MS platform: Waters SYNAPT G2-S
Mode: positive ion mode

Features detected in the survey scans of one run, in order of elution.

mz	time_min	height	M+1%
147.081	6.53	1.1e3	-
175.149	6.53	1.0e3	-
163.112	6.53	1.0e3	-
215.107	6.53	9.9e2	-
451.162	6.53	8.9e2	-
249.148	6.53	8.3e2	-
169.102	6.53	6.8e2	-
409.183	6.53	6.3e2	-
245.152	6.59	1.9e3	-
163.076	6.59	1.9e3	-
233.154	6.59	1.9e3	-
135.081	6.59	1.8e3	-
277.216	6.59	1.3e3	-
247.169	6.59	1.2e3	-
319.152	6.59	9.1e2	-
551.243	6.59	8.2e2	-
191.144	6.59	6.0e2	-
251.125	6.67	1.8e3	-
147.117	6.67	1.8e3	-
323.184	6.67	8.6e2	-
307.190	6.73	1.8e3	-
543.313	6.73	1.4e3	-
259.132	6.73	1.3e3	-
149.133	6.73	1.0e3	-
203.143	6.73	8.1e2	-
275.200	6.73	7.6e2	-
776.186	6.73	6.7e2	-
291.156	6.73	6.0e2	-
483.219	6.79	1.4e3	-
118.066	6.79	1.3e3	-
521.271	6.79	1.2e3	-
319.190	6.87	1.5e3	-
349.199	6.87	1.2e3	-
347.183	6.87	1.1e3	-
321.168	6.87	1.1e3	-
375.180	6.87	9.1e2	-
305.174	6.87	6.2e2	-
143.087	6.87	5.8e2	-
465.208	6.93	9.4e2	-
377.230	6.93	8.2e2	-
112.968	6.93	5.3e2	-
443.222	7.01	1.9e3	-
215.181	7.01	1.4e3	-
463.191	7.01	1.2e3	-
201.956	7.01	6.5e2	-
199.149	7.06	2.1e3	-
384.274	7.06	1.9e3	-
173.133	7.06	1.2e3	-
114.972	7.06	8.0e2	-
309.169	7.06	7.8e2	-
335.184	7.06	6.1e2	-
609.361	7.15	2.0e3	-
487.250	7.15	1.4e3	-
379.246	7.15	1.1e3	-
631.341	7.15	9.0e2	-
163.149	7.15	8.7e2	-
467.224	7.20	1.7e3	-
235.128	7.26	1.4e3	-
523.286	7.26	7.2e2	-
439.233	7.26	5.2e2	-
140.994	7.26	5.0e2	-
337.236	7.34	1.4e3	-
383.169	7.34	5.4e2	-
289.178	7.34	5.1e2	-
483.258	7.34	4.1e2	-
203.180	7.40	1.2e3	-
495.254	7.40	9.7e2	-
441.185	7.40	7.5e2	-
279.159	7.40	6.4e2	-
288.922	7.40	4.9e2	-
207.112	7.40	4.6e2	-
182.058	7.40	3.6e2	-
203.143	7.40	3.5e2	-
138.981	7.40	3.5e2	-
531.258	7.48	8.0e2	-
281.186	7.48	7.8e2	-
339.250	7.48	5.1e2	-
353.196	7.48	3.5e2	-
149.024	7.54	7.4e2	-
351.255	7.54	6.4e2	-
464.282	7.54	4.6e2	-
471.256	7.54	4.4e2	-
138.055	7.54	2.2e2	-
449.250	7.61	1.6e3	-
323.182	7.61	1.4e3	-
493.274	7.61	1.0e3	-
371.163	7.61	8.4e2	-
209.154	7.61	3.9e2	-
405.226	7.61	3.7e2	-
243.119	7.61	3.1e2	-
283.224	7.61	2.4e2	-
189.164	7.61	1.8e2	-
251.127	7.67	1.0e3	-
309.204	7.67	5.4e2	-
171.119	7.67	3.5e2	-
145.955	7.67	3.2e2	-
215.090	7.67	3.1e2	-
335.124	7.67	2.5e2	-
135.971	7.67	2.4e2	-
345.204	7.73	1.0e3	-
317.136	7.73	6.8e2	-
619.304	7.73	3.8e2	-
119.958	7.81	2.6e2	-
277.178	7.87	4.8e2	-
219.175	7.87	3.6e2	-
178.123	7.87	2.8e2	-
220.935	7.87	2.3e2	-
213.163	7.87	1.8e2	-
245.153	7.94	6.5e2	-
116.972	7.94	4.2e2	-
305.208	7.94	2.7e2	-
172.153	7.94	1.8e2	-
117.960	8.00	1.1e3	-
187.147	8.00	3.4e2	-
237.147	8.08	4.0e2	-
351.215	8.14	1.0e3	-
259.168	8.14	8.2e2	-
331.189	8.14	4.5e2	-
375.215	8.20	1.9e3	-
100.511	8.20	9.1e2	-
331.210	8.20	3.5e2	-
275.163	8.20	3.0e2	-
224.031	8.20	2.3e2	-
249.183	8.27	1.1e3	-
286.310	8.33	1.1e3	-
436.345	8.33	1.0e3	37
481.185	8.33	4.7e2	-
250.178	8.33	4.4e2	-
385.178	8.41	1.8e3	-
614.355	8.41	1.7e3	-
534.636	8.41	1.4e3	-
699.929	8.41	1.4e3	-
549.647	8.41	1.4e3	-
766.470	8.41	1.0e3	-
329.207	8.41	1.0e3	-
788.481	8.41	8.4e2	-
321.204	8.41	7.1e2	-
311.127	8.41	4.8e2	-
132.056	8.41	4.7e2	-
104.955	8.41	2.3e2	-
271.150	8.41	2.1e2	-
722.440	8.47	1.2e3	-
143.982	8.47	5.4e2	-
656.405	8.47	5.2e2	-
235.166	8.47	3.9e2	-
291.194	8.47	3.6e2	-
200.863	8.47	3.6e2	-
124.965	8.55	1.9e3	-
353.174	8.55	6.6e2	-
263.199	8.61	9.6e2	-
105.034	8.61	9.4e2	-
293.209	8.61	8.0e2	-
165.992	8.61	7.8e2	-
386.180	8.61	3.4e2	-
354.288	8.61	2.8e2	-
269.209	8.66	1.4e3	-
282.280	8.66	1.4e3	-
140.995	8.66	6.5e2	-
133.975	8.66	5.2e2	-
167.987	8.66	4.3e2	-
201.110	8.66	2.2e2	-
279.194	8.74	1.7e3	-
313.236	8.74	1.5e3	-
473.308	8.74	8.3e2	-
379.244	8.74	7.6e2	-
143.960	8.74	6.1e2	-
215.890	8.74	4.3e2	-
101.965	8.74	3.6e2	-
133.930	8.74	3.3e2	-
277.215	8.80	2.0e3	-
133.064	8.80	1.9e3	-
383.184	8.80	1.6e3	-
149.023	8.80	1.3e3	-
126.960	8.80	9.1e2	-
174.090	8.80	6.8e2	-
365.229	8.80	3.7e2	-
181.073	8.80	2.8e2	-
193.132	8.88	4.4e2	-
319.224	8.88	4.1e2	-
172.153	8.88	2.7e2	-
804.476	8.94	1.1e3	-
716.923	8.94	9.6e2	-
349.235	8.94	8.3e2	-
760.454	8.94	6.3e2	-
265.253	8.94	5.5e2	-
134.062	8.94	2.0e2	-
321.239	9.02	2.0e3	-
327.251	9.02	1.8e3	-
345.238	9.02	9.4e2	-
283.225	9.08	2.0e3	-
363.251	9.08	1.9e3	-
291.229	9.08	1.9e3	-
247.242	9.08	4.4e2	-
460.299	9.14	8.3e2	-
663.467	9.14	4.9e2	-
399.214	9.22	1.2e3	-
487.360	9.27	1.3e3	33
307.224	9.27	9.8e2	-
343.221	9.27	7.9e2	-
511.335	9.27	5.7e2	-
357.241	9.35	1.9e3	-
533.344	9.35	1.6e3	-
677.479	9.35	1.4e3	-
561.397	9.35	1.3e3	-
258.822	9.35	6.1e2	-
665.296	9.35	3.8e2	-
305.246	9.41	1.3e3	-
622.471	9.41	1.1e3	-
377.263	9.41	6.4e2	-
125.091	9.41	5.6e2	-
284.815	9.41	4.7e2	-
393.261	9.41	3.1e2	-
735.522	9.49	1.6e3	-
351.250	9.49	1.3e3	-
467.296	9.49	1.2e3	-
445.167	9.49	1.2e3	-
595.344	9.49	8.6e2	-
319.261	9.49	8.5e2	-
230.142	9.49	7.7e2	-
313.234	9.49	6.8e2	-
187.094	9.49	6.6e2	-
244.844	9.49	5.4e2	-
243.885	9.49	4.8e2	-
317.208	9.49	4.6e2	-
338.342	9.49	4.5e2	-
339.156	9.49	4.2e2	-
362.762	9.49	4.0e2	-
168.114	9.49	3.7e2	-
139.088	9.49	3.4e2	-
371.256	9.55	1.9e3	-
187.127	9.55	1.2e3	-
252.876	9.55	8.4e2	-
220.112	9.55	7.7e2	-
114.067	9.55	7.6e2	-
531.387	9.55	7.6e2	-
226.159	9.55	6.9e2	-
104.071	9.55	4.8e2	-
255.059	9.55	4.7e2	-
153.068	9.55	3.9e2	-
182.057	9.55	2.8e2	-
166.134	9.55	2.7e2	-
443.335	9.61	2.0e3	40
185.116	9.61	1.0e3	-
339.250	9.61	9.9e2	-
241.179	9.61	8.9e2	-
224.030	9.61	8.1e2	-
138.056	9.61	7.6e2	-
242.848	9.61	7.6e2	-
345.239	9.61	7.5e2	-
691.490	9.61	5.7e2	-
663.457	9.61	5.3e2	-
175.132	9.61	4.9e2	-
277.179	9.61	4.5e2	-
199.095	9.61	3.5e2	-
621.271	9.61	3.5e2	-
608.787	9.61	3.4e2	-
793.564	9.69	1.3e3	-
239.090	9.69	8.3e2	-
302.078	9.69	6.1e2	-
313.162	9.69	5.5e2	-
449.199	9.69	5.1e2	-
457.292	9.69	4.9e2	-
158.154	9.69	4.3e2	-
347.131	9.69	4.2e2	-
381.108	9.69	3.7e2	-
345.202	9.69	3.7e2	-
361.248	9.69	3.4e2	-
126.067	9.69	3.1e2	-
269.136	9.69	2.7e2	-
282.222	9.75	1.9e3	-
427.303	9.75	1.3e3	-
236.168	9.75	1.1e3	-
495.329	9.75	8.8e2	-
369.261	9.75	8.2e2	-
320.864	9.75	7.7e2	-
201.110	9.75	7.5e2	-
285.131	9.75	7.2e2	-
430.388	9.75	5.6e2	-
139.123	9.75	5.6e2	-
161.108	9.75	5.4e2	-
245.136	9.75	5.0e2	-
388.851	9.75	4.8e2	-
359.202	9.75	4.8e2	-
368.776	9.75	4.5e2	-
333.152	9.75	4.3e2	-
472.811	9.75	4.2e2	-
577.247	9.75	3.5e2	-
556.774	9.75	2.8e2	-
383.276	9.83	1.5e3	-
481.311	9.83	1.3e3	-
136.022	9.83	1.0e3	-
216.837	9.83	9.9e2	-
515.356	9.83	7.1e2	-
255.120	9.83	6.1e2	-
207.111	9.83	5.1e2	-
195.123	9.83	5.1e2	-
284.824	9.83	4.7e2	-
329.194	9.83	4.4e2	-
284.332	9.83	3.5e2	-
136.076	9.83	3.1e2	-
300.789	9.83	3.1e2	-
200.863	9.89	2.0e3	-
268.850	9.89	1.1e3	-
359.105	9.89	9.1e2	-
250.179	9.89	7.9e2	-
354.284	9.89	7.7e2	-
336.838	9.89	6.5e2	-
148.113	9.89	6.3e2	-
489.193	9.89	5.5e2	-
447.102	9.89	4.7e2	-
343.076	9.89	4.6e2	-
318.123	9.89	4.5e2	-
338.109	9.89	4.2e2	-
310.835	9.89	3.6e2	-
232.811	9.89	3.5e2	-
171.100	9.97	1.8e3	-
327.100	9.97	1.8e3	-
199.181	9.97	1.5e3	-
405.172	9.97	1.1e3	-
637.387	9.97	9.6e2	-
379.115	9.97	7.9e2	-
151.098	9.97	7.5e2	-
305.155	9.97	5.6e2	-
149.024	9.97	4.7e2	-
124.076	9.97	4.4e2	-
421.147	9.97	4.2e2	-
177.103	9.97	3.4e2	-
404.824	9.97	3.3e2	-
201.074	10.03	1.4e3	-
213.146	10.03	1.1e3	-
327.104	10.03	6.5e2	-
456.837	10.03	5.2e2	-
188.118	10.03	4.3e2	-
802.800	10.03	4.1e2	-
488.784	10.03	3.7e2	-
270.281	10.03	3.2e2	-
189.052	10.03	3.0e2	-
557.093	10.03	2.9e2	-
259.095	10.03	2.7e2	-
466.319	10.08	1.8e3	-
377.210	10.08	1.4e3	-
289.124	10.08	1.1e3	-
194.118	10.08	1.1e3	-
166.085	10.08	8.6e2	-
215.089	10.08	8.2e2	-
317.136	10.08	6.2e2	-
179.119	10.08	6.0e2	-
265.142	10.08	4.9e2	-
279.158	10.08	4.4e2	-
185.890	10.08	4.3e2	-
121.040	10.08	4.1e2	-
333.094	10.16	5.8e2	-
255.124	10.16	5.0e2	-
251.126	10.16	4.6e2	-
343.173	10.16	4.3e2	-
237.109	10.16	3.2e2	-
126.078	10.16	3.1e2	-
399.247	10.16	3.0e2	-
191.118	10.16	2.8e2	-
385.234	10.22	2.0e3	-
360.244	10.22	1.4e3	-
284.295	10.22	1.1e3	-
443.184	10.22	5.2e2	-
401.213	10.22	5.1e2	-
592.813	10.22	3.3e2	-
165.138	10.22	3.2e2	-
358.844	10.22	3.0e2	-
815.709	10.22	2.9e2	-
175.086	10.22	2.8e2	-
495.339	10.30	2.1e3	-
339.286	10.30	1.8e3	-
427.210	10.30	8.0e2	-
397.291	10.30	7.6e2	-
426.828	10.30	4.3e2	-
258.139	10.30	4.1e2	-
271.116	10.30	3.3e2	-
634.876	10.36	5.3e2	-
382.316	10.36	5.3e2	-
776.791	10.36	4.2e2	-
277.105	10.36	3.6e2	-
175.098	10.36	3.4e2	-
642.819	10.36	3.3e2	-
455.334	10.36	3.1e2	-
299.181	10.36	2.9e2	-
343.169	10.36	2.9e2	-
126.087	10.36	2.9e2	-
175.132	10.44	7.7e2	-
530.848	10.44	6.7e2	-
250.868	10.44	5.4e2	-
256.265	10.44	5.2e2	-
734.812	10.44	4.6e2	-
540.798	10.44	3.7e2	-
733.562	10.44	2.6e2	-
630.791	10.44	2.0e2	-
375.214	10.50	1.6e3	-
136.088	10.50	6.1e2	-
178.134	10.50	5.4e2	-
786.821	10.50	4.7e2	-
360.362	10.50	4.7e2	-
347.134	10.50	4.5e2	-
